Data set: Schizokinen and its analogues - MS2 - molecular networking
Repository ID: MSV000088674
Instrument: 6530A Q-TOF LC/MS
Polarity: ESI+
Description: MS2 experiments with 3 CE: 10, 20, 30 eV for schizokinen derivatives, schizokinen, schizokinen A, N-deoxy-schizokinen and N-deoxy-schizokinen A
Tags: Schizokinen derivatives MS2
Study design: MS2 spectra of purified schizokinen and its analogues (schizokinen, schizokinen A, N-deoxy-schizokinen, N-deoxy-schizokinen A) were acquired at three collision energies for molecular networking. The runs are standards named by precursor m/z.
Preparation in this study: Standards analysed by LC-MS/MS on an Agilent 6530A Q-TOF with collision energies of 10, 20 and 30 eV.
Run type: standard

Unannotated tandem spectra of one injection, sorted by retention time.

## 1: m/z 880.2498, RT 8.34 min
mass <- c(425.1639, 478.0746, 880.2517)
int <- c(49, 23, 100)

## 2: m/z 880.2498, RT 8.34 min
mass <- c(425.1640, 478.0745, 880.2441)
int <- c(100, 67, 14)

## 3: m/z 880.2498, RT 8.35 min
mass <- c(425.1645, 478.0728, 880.2514)
int <- c(51, 28, 100)

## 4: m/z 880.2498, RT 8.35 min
mass <- c(425.1627, 478.0750, 479.0770, 880.2468)
int <- c(100, 51, 5, 13)

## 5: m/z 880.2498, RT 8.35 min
mass <- c(425.1638, 426.1635, 478.0736, 880.2530)
int <- c(75, 4, 28, 100)

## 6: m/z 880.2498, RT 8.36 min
mass <- c(425.1634, 426.1693, 478.0730, 880.2459)
int <- c(52, 2, 19, 100)

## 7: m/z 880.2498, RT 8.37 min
mass <- c(425.1644, 478.0746, 479.0840, 880.2458)
int <- c(100, 57, 5, 12)

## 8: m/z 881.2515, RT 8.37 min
mass <- c(165.0668, 252.0595, 425.1625, 426.1633, 478.0818, 479.0740, 881.2484)
int <- c(6, 5, 54, 35, 19, 13, 100)

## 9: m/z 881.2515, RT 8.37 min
mass <- c(425.1625, 426.1648, 427.1573, 478.0733, 479.0739, 881.2465)
int <- c(100, 100, 6, 56, 89, 28)

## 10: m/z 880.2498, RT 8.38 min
mass <- c(337.1165, 425.1629, 426.1590, 478.0727, 880.2454)
int <- c(2, 55, 4, 13, 100)

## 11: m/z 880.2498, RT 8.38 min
mass <- c(425.1625, 478.0739, 479.0703, 880.2476)
int <- c(100, 71, 6, 22)

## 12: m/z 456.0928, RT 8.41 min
mass <- c(162.0430, 253.0255, 270.0305, 282.0314, 323.0231, 395.0716, 412.1028, 414.0783, 438.0762, 456.0921)
int <- c(6, 5, 3, 6, 3, 3, 18, 11, 6, 100)

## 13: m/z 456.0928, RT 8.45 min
mass <- c(183.1392, 206.9930, 264.0099, 297.0401, 317.0414, 412.0926, 414.0767, 420.0676, 438.0793, 456.0932)
int <- c(5, 6, 5, 5, 6, 11, 14, 5, 10, 100)

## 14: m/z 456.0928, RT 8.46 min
mass <- c(167.9698, 171.0199, 253.0113, 264.0150, 265.0276, 282.0264, 312.0221, 367.0489, 414.0903, 456.0923)
int <- c(48, 74, 65, 89, 63, 80, 84, 72, 92, 100)

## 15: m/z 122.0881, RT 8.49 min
mass <- c(53.0360, 67.0277, 67.0519, 68.0310, 79.0536, 81.0679, 94.0411, 95.0429, 106.0672, 107.0718)
int <- c(9, 12, 6, 10, 16, 21, 12, 100, 5, 28)

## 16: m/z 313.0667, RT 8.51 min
mass <- c(72.0449, 104.0136, 104.9802, 106.0299, 119.9938, 135.9877, 189.0610, 189.0964, 231.1083, 313.0675)
int <- c(29, 21, 10, 11, 12, 26, 11, 13, 12, 100)

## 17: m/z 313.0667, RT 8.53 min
mass <- c(58.0272, 72.0466, 89.0076, 106.0330, 115.0863, 119.9926, 120.0414, 123.0895, 135.9919, 313.0704)
int <- c(15, 28, 15, 43, 17, 23, 21, 21, 54, 100)

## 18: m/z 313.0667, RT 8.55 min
mass <- c(72.0455, 119.9943, 123.0905, 135.9885, 138.0027, 162.1068, 174.0565, 189.0945, 219.0961, 313.0709)
int <- c(35, 38, 63, 35, 33, 31, 31, 40, 26, 100)

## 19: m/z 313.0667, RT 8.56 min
mass <- c(58.9915, 119.9906, 135.9854, 161.0679, 162.0513, 191.0735, 210.0593, 225.0651, 248.1126, 313.0650)
int <- c(14, 20, 14, 10, 10, 14, 10, 13, 13, 100)

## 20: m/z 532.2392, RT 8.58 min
mass <- c(116.0729, 146.0579, 158.0575, 255.0889, 268.0580, 285.0843, 358.1406, 382.1442, 400.1486, 487.0525)
int <- c(12, 22, 17, 7, 33, 14, 15, 11, 100, 7)

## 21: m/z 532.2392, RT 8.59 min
mass <- c(58.0632, 116.0691, 133.0945, 158.0586, 168.0674, 358.1398, 369.1622, 400.1492, 407.0018, 532.2367)
int <- c(9, 7, 8, 8, 10, 9, 6, 100, 6, 39)

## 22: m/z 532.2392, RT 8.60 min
mass <- c(86.0965, 146.0627, 158.0588, 195.0771, 226.0498, 255.0912, 268.0565, 358.1338, 369.1792, 400.1533)
int <- c(30, 26, 20, 12, 20, 14, 57, 17, 11, 100)

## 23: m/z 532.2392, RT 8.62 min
mass <- c(116.0711, 146.0570, 158.0541, 255.0907, 268.0606, 285.0803, 358.1279, 382.1314, 400.1476, 486.0534)
int <- c(18, 20, 16, 10, 14, 9, 18, 13, 100, 10)

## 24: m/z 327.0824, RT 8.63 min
mass <- c(86.0616, 89.0025, 118.0319, 134.9882, 161.0713, 176.0938, 191.0829, 217.0961, 231.1074, 327.0812)
int <- c(9, 10, 27, 11, 14, 10, 21, 51, 12, 100)

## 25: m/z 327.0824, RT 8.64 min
mass <- c(118.0323, 120.0467, 161.0679, 163.1057, 173.0700, 175.0830, 176.0938, 201.1026, 217.0966, 327.0826)
int <- c(47, 17, 26, 13, 25, 16, 33, 15, 68, 100)

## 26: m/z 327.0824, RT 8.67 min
mass <- c(71.0476, 118.0299, 161.0729, 173.0697, 174.0719, 206.0983, 217.0932, 231.1103, 239.1490, 327.0823)
int <- c(11, 24, 17, 12, 17, 8, 22, 16, 8, 100)

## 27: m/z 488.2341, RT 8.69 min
mass <- c(116.0738, 133.0971, 221.0893, 239.1004, 243.0934, 254.1015, 281.1110, 356.1438, 413.2046, 488.2344)
int <- c(34, 76, 14, 29, 17, 9, 100, 12, 43, 50)

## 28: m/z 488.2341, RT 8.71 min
mass <- c(133.0957, 268.1512, 269.1138, 281.1107, 314.1286, 356.1503, 401.1960, 413.1980, 417.1904, 488.2295)
int <- c(19, 8, 11, 100, 12, 19, 11, 44, 9, 38)

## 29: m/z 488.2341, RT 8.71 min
mass <- c(56.0509, 116.0687, 133.0948, 166.0477, 206.0808, 221.0920, 239.1049, 269.1114, 281.1115, 296.1177)
int <- c(23, 33, 37, 24, 73, 52, 75, 22, 100, 29)

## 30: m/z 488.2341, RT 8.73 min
mass <- c(116.0681, 133.0974, 175.1045, 281.1115, 292.1120, 314.1293, 356.1487, 404.2100, 413.1988, 488.2350)
int <- c(20, 51, 10, 100, 6, 23, 28, 7, 85, 18)
